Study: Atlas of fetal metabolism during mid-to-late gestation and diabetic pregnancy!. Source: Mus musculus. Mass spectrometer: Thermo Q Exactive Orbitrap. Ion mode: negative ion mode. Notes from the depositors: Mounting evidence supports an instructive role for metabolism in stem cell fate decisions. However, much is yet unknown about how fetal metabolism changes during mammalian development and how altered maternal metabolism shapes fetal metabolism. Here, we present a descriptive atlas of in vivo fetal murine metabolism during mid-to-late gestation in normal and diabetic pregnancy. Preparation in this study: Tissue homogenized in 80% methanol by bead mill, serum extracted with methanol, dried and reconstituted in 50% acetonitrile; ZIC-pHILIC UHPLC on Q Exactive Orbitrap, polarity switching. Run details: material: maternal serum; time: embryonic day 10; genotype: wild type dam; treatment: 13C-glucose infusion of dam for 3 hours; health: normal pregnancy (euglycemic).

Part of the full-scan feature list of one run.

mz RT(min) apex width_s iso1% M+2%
277.9301 13.35 2.2e4 141 - -
178.9017 13.35 1.2e4 182 - -
322.8829 13.35 1.1e4 52 - -
182.9361 13.41 9.7e4 127 - -
118.9499 13.41 6.8e4 199 - -
136.9605 13.41 3.9e4 199 - -
184.8942 13.41 2.2e4 42 - -
300.9016 13.41 2.2e4 143 - -
400.8591 13.41 1.7e4 91 - -
321.8938 13.41 1.2e4 147 - -
259.9311 13.41 1.1e4 74 - -
397.8384 13.41 1.1e4 14 - -
182.8987 13.47 6.6e4 52 - -
214.9382 13.47 1.8e4 161 - -
380.8603 13.47 1.1e4 112 - -
196.9274 13.53 3.3e4 172 - -
398.8709 13.53 2.5e4 144 - -
180.9506 13.53 2.2e4 200 - -
325.1828 13.53 2.1e4 303 - -
376.8890 13.53 1.0e4 95 - -
389.0024 13.58 2.2e4 14 - -
319.8975 13.58 1.9e4 122 - -
316.0434 13.58 1.8e4 206 - -
467.9552 13.58 1.3e4 165 - -
134.9238 13.58 1.1e4 158 - -
182.9817 13.64 1.4e4 46 - -
114.9325 13.64 1.1e4 123 - -
183.0285 13.70 6.6e4 39 - -
272.8821 13.76 4.7e4 84 - -
135.9434 13.76 2.1e4 313 - -
260.8725 13.82 2.8e5 21 - -
398.8224 13.82 1.9e5 18 - -
118.9406 13.82 8.7e4 25 - -
282.8544 13.82 8.5e4 21 - -
420.8045 13.82 5.3e4 18 - -
809.2521 13.82 4.9e4 21 68 -
358.8361 13.82 3.3e4 25 - -
378.8417 13.82 3.3e4 21 - -
358.8488 13.82 3.2e4 21 - -
442.7862 13.82 2.7e4 18 - -
